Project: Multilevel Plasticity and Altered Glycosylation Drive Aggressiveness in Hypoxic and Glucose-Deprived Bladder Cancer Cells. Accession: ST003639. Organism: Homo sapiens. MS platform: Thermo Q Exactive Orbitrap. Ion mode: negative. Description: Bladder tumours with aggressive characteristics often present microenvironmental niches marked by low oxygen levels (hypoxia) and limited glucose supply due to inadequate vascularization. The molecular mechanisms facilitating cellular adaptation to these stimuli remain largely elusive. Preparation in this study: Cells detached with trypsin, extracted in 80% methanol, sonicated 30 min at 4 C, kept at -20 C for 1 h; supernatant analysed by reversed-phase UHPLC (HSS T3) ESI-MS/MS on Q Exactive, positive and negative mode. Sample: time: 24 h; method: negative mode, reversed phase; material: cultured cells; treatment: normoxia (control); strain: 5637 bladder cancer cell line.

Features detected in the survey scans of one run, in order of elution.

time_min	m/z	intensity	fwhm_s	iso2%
14.74	175.0255	3.9e4	15	-
14.76	285.0090	3.9e4	13	-
14.79	205.1598	4.0e4	56	-
14.79	186.9143	4.0e4	5	-
14.81	267.8139	5.6e4	56	-
14.81	360.9713	4.2e4	19	-
14.83	185.1546	5.1e4	37	-
14.83	131.0705	4.1e4	11	-
14.83	103.0391	4.0e4	17	-
14.83	145.9630	3.9e4	43	-
14.85	804.5794	5.5e5	190	-
14.85	831.5983	1.4e5	138	-
14.85	869.5708	1.0e5	65	-
14.85	722.5005	9.7e4	60	-
14.85	853.5827	8.8e4	71	-
14.85	377.2743	8.0e4	60	-
14.88	363.3283	1.2e5	11	-
14.88	116.0246	4.7e4	27	-
14.90	146.0189	8.0e4	24	-
14.90	117.0548	4.4e4	33	-
14.92	128.9961	1.8e5	40	-
14.92	169.0867	5.4e4	28	-
14.92	127.0004	4.6e4	57	-
14.92	185.1181	3.9e4	15	-
14.94	896.5911	5.2e4	7	-
14.94	673.4841	4.6e4	31	-
14.97	906.6198	8.1e4	8	-
14.97	699.5013	5.8e4	117	-
14.97	771.5215	4.5e4	21	-
14.99	463.3115	7.9e4	37	-
14.99	395.3907	4.6e4	19	-
15.01	116.9333	1.8e5	28	-
15.01	156.9905	6.0e4	41	-
15.01	467.3145	6.0e4	29	-
15.01	183.0038	5.8e4	25	-
15.01	113.0235	4.7e4	25	-
15.01	159.1022	4.5e4	36	-
15.03	118.0089	4.9e4	36	-
15.03	186.9142	4.8e4	12	-
15.03	182.9750	4.6e4	15	-
15.03	182.9968	4.1e4	31	-
15.08	830.5954	2.4e5	140	-
15.08	84.0080	1.0e5	108	-
15.08	381.3751	6.3e4	29	-
15.08	115.9131	4.1e4	15	-
15.10	173.0816	7.1e4	29	-
15.10	146.0054	5.9e4	17	-
15.10	135.0443	5.9e4	37	-
15.10	269.8122	4.4e4	31	-
15.12	281.8168	4.5e4	15	-
15.12	294.1838	4.1e4	17	-
15.12	163.0257	4.0e4	24	-
15.14	158.8705	2.1e5	140	-
15.14	585.4870	1.1e5	19	-
15.14	103.0027	7.1e4	170	-
15.14	162.8656	6.8e4	140	-
15.17	146.9711	5.3e4	56	-
15.17	269.2494	5.0e4	57	-
15.17	205.1599	3.9e4	11	-
15.19	141.0201	5.7e4	27	-
15.19	154.9650	4.8e4	23	-
15.21	146.9752	8.0e4	93	-
15.21	856.5095	7.9e4	47	-
15.21	111.0191	6.7e4	225	-
15.21	433.7414	4.3e4	11	-
15.23	114.9332	4.3e5	225	-
15.23	168.9808	7.5e4	232	-
15.23	772.5300	7.5e4	80	-
15.23	187.0974	5.0e4	23	-
15.23	765.5024	4.7e4	17	-
15.25	909.5537	9.6e4	59	-
15.25	889.5793	8.5e4	75	-
15.25	146.9597	8.0e4	69	-
15.25	194.9058	7.4e4	77	-
15.25	136.8980	7.0e4	20	-
15.25	817.5053	6.4e4	37	-
15.25	136.9906	5.5e4	103	-
15.25	134.8987	5.0e4	9	-
15.25	209.0855	4.3e4	15	-
15.25	180.9811	4.1e4	11	-
15.28	747.5212	4.7e5	162	-
15.28	887.5669	4.5e5	89	-
15.28	159.9751	3.3e5	108	-
15.28	118.9260	2.8e5	225	-
15.28	113.9255	2.4e5	128	-
15.28	863.5683	2.1e5	73	-
15.28	773.5383	2.1e5	101	-
15.28	160.8678	1.9e5	121	-
15.28	807.5062	1.8e5	39	-
15.28	835.5376	1.6e5	61	-
15.28	855.5066	1.4e5	40	-
15.28	153.8680	1.1e5	19	-
15.28	740.5028	1.1e5	39	-
15.28	256.2370	9.4e4	44	-
15.28	146.9714	8.7e4	16	-
15.28	173.8287	8.7e4	19	-
15.28	832.6075	8.2e4	148	-
15.28	134.8993	7.1e4	11	-
15.28	911.5689	6.9e4	117	-
15.28	98.1728	6.6e4	29	-
15.28	714.5103	5.0e4	25	-
15.28	208.0979	4.6e4	80	-
15.28	169.9284	4.6e4	12	-
15.28	115.9241	4.5e4	11	-
15.28	739.4888	4.3e4	16	-
15.28	128.0346	3.9e4	20	-
15.30	171.8312	2.7e5	23	-
15.30	211.0487	2.4e5	230	-
15.30	764.5270	1.1e5	121	-
15.30	775.5531	1.0e5	89	-
15.30	323.2216	9.1e4	19	-
15.30	146.9603	8.6e4	9	-
15.30	174.0016	8.1e4	35	-
15.30	368.2431	8.0e4	20	-
15.30	351.2527	7.2e4	15	-
15.30	771.5214	6.1e4	24	-
15.30	522.3239	5.8e4	16	-
15.30	156.9912	5.4e4	20	-
15.30	351.1858	5.0e4	15	-
15.30	102.9559	4.9e4	8	-
15.30	347.9908	4.4e4	17	-
15.32	119.9461	3.6e5	24	-
15.32	569.4556	3.1e5	8	-
15.32	542.4361	9.2e4	7	-
15.32	707.5976	6.7e4	20	-
15.32	248.9685	6.6e4	11	-
15.32	152.9858	5.2e4	23	-
15.32	188.0324	5.1e4	21	-
15.32	168.0021	4.5e4	12	-
15.34	264.9690	2.1e5	138	-
15.34	121.9432	1.1e5	21	-
15.34	127.9473	7.6e4	28	-
15.34	196.8531	6.8e4	19	-
15.34	110.9748	5.2e4	17	-
15.34	209.9690	5.1e4	15	-
15.34	152.0095	5.1e4	19	-
15.34	194.8559	5.0e4	21	-
15.34	154.9838	4.9e4	9	-
15.34	743.5492	4.6e4	8	-
15.36	160.9350	1.2e5	19	-
15.36	188.9354	5.7e4	31	-
15.36	107.9194	5.2e4	40	-
15.36	175.0250	4.2e4	11	-
15.39	127.0254	1.6e5	31	-
15.39	185.0327	8.4e4	40	-
15.39	279.2337	7.6e4	212	-
15.39	291.9279	6.5e4	176	-
15.39	153.0047	4.7e4	13	-
15.39	878.5948	4.6e4	24	-
15.41	833.5223	3.0e5	21	-
15.41	793.5380	2.2e5	29	-
15.41	777.5515	2.0e5	33	-
15.41	881.5224	1.5e5	21	-
15.41	155.0206	1.4e5	47	-
15.41	340.2131	5.9e4	17	-
15.41	235.0652	4.7e4	13	-
15.41	459.3285	4.5e4	17	-
15.43	253.2180	1.1e5	209	-
15.43	752.5367	5.2e4	33	-
15.43	169.0264	3.9e4	7	-
15.45	197.8079	1.2e5	21	-
15.45	195.8108	9.1e4	23	-
15.45	155.8651	7.7e4	21	-
15.45	199.8050	6.3e4	19	-
15.48	776.5483	5.1e5	33	-
15.48	750.5316	4.3e5	44	-
15.50	108.0194	4.6e5	9	-
15.50	84.9896	4.5e5	6	-
15.50	212.8350	4.2e5	4	-
15.50	241.2179	1.4e5	15	-
15.52	186.9293	6.5e5	3	-
15.52	274.9574	6.0e5	3	-
15.52	246.9370	5.6e5	5	-
15.52	246.8487	5.3e5	6	-
15.52	130.9652	5.3e5	5	-
15.52	179.9026	5.2e5	6	-
15.52	199.8497	5.0e5	6	-
15.52	161.9479	4.6e5	5	-
15.52	236.0443	4.4e5	5	-
15.52	244.8073	3.7e5	5	-
15.52	164.9471	3.4e5	5	-
15.52	201.8497	3.1e5	7	-
15.52	182.9457	2.7e5	6	-
15.52	328.9043	2.3e5	6	-
15.52	134.0466	1.9e5	9	-
15.52	221.8008	1.6e5	147	-
15.54	180.9233	5.8e5	7	-
15.54	532.8116	5.7e5	4	-
15.54	433.8712	5.4e5	4	-
15.54	188.9716	5.3e5	7	-
15.54	138.0190	5.0e5	33	-
15.54	187.8395	4.8e5	5	-
15.54	601.7970	4.6e5	5	-
15.54	278.8211	4.5e5	5	-
15.54	206.9219	4.5e5	6	-
15.54	558.8267	4.3e5	5	-
15.54	464.8240	4.3e5	4	-
15.54	263.8777	4.2e5	6	-
15.54	91.9382	4.1e5	5	-
15.54	324.8815	4.0e5	6	-
